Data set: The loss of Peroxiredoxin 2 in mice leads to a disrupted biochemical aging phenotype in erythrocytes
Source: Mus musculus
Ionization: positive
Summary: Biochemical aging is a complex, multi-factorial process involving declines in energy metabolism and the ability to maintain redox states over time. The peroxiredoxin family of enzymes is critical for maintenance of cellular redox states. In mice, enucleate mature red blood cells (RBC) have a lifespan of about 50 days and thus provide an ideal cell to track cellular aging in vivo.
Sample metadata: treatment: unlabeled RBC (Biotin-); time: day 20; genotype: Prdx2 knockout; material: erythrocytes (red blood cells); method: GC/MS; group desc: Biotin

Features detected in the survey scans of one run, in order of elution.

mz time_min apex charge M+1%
148.2 5.80 1.2e5 - -
213.1 5.80 8.4e4 - -
243.1 5.80 7.7e4 1 23
270.2 5.80 7.7e4 1 18
145.6 5.80 7.5e4 - -
134.0 5.80 6.4e4 - -
132.8 5.80 1.4e5 - -
135.0 5.80 7.2e4 - -
193.1 5.81 9.5e4 - -
72.0 5.82 1.9e5 - -
57.1 5.82 6.7e4 - -
173.3 5.82 1.7e5 - -
253.2 5.82 1.6e5 1 29
161.2 5.82 8.0e4 - -
172.8 5.83 1.8e5 - -
56.1 5.83 8.6e4 - -
72.2 5.83 2.4e5 - -
75.7 5.84 1.2e5 - -
191.2 5.85 1.2e5 - -
190.3 5.88 7.3e4 - -
206.3 5.90 9.4e4 - -
69.9 5.90 6.4e4 - -
193.1 5.90 7.1e4 - -
209.1 5.91 1.2e5 - -
58.1 5.91 7.2e4 - -
120.0 5.93 8.5e4 - -
189.2 5.93 1.3e5 - -
206.3 5.96 1.0e5 - -
210.2 5.96 7.9e4 - -
98.1 5.97 1.3e5 - -
192.0 5.97 8.5e4 - -
84.2 5.97 7.4e4 - -
188.1 5.97 2.0e5 - -
133.1 5.97 1.4e5 - -
52.1 5.97 1.0e5 - -
115.1 5.97 8.9e4 - -
145.0 5.97 8.4e4 - -
66.8 5.97 8.2e4 - -
95.9 5.97 7.4e4 - -
66.1 5.98 2.7e5 - -
59.1 5.98 1.9e5 - -
170.4 5.98 1.8e5 - -
69.0 5.98 1.8e5 - -
99.1 5.98 1.8e5 - -
58.0 5.98 1.0e5 - -
71.0 5.98 9.3e4 - -
87.2 5.98 8.8e4 - -
132.1 5.98 8.8e4 - -
70.1 5.98 8.6e4 - -
78.1 5.98 8.4e4 - -
65.3 5.98 8.3e4 - -
101.1 5.98 7.3e4 - -
51.2 5.98 6.8e4 - -
57.1 5.98 6.4e4 - -
63.1 5.98 6.4e4 - -
130.1 5.98 1.9e5 - -
131.1 5.98 1.7e5 - -
100.0 5.98 1.3e5 - -
79.1 5.98 8.6e4 - -
187.4 5.98 7.3e4 - -
71.3 5.98 7.0e4 - -
72.1 5.98 2.4e5 - -
85.1 5.99 6.3e4 - -
56.1 6.00 1.1e5 - -
198.2 6.01 8.3e4 - -
112.3 6.01 6.6e4 - -
130.3 6.01 7.6e4 - -
76.4 6.03 6.4e4 - -
191.9 6.03 1.6e5 - -
96.2 6.03 9.7e4 - -
192.2 6.04 2.7e5 - -
191.1 6.04 1.7e5 - -
131.1 6.04 7.5e4 - -
84.1 6.05 1.4e5 - -
135.1 6.05 1.1e5 - -
179.1 6.05 1.1e5 - -
237.1 6.05 8.1e4 - -
188.3 6.05 7.2e4 - -
105.2 6.05 7.6e4 1 16
86.2 6.06 1.4e5 - -
193.1 6.07 7.5e4 - -
146.3 6.08 1.2e5 - -
68.7 6.09 6.4e4 - -
96.2 6.09 7.0e4 - -
206.3 6.10 8.7e4 - -
191.2 6.10 1.5e5 - -
188.4 6.11 7.0e4 - -
99.3 6.12 8.4e4 - -
84.1 6.12 6.3e4 - -
55.4 6.13 6.3e4 - -
56.1 6.13 1.1e5 - -
115.1 6.14 1.7e5 - -
128.1 6.15 1.7e5 - -
114.2 6.15 1.2e5 - -
169.3 6.15 9.4e4 - -
116.2 6.15 6.4e4 - -
201.3 6.16 1.7e5 - -
206.4 6.16 1.2e5 - -
96.1 6.16 8.1e4 - -
117.0 6.16 2.3e5 - -
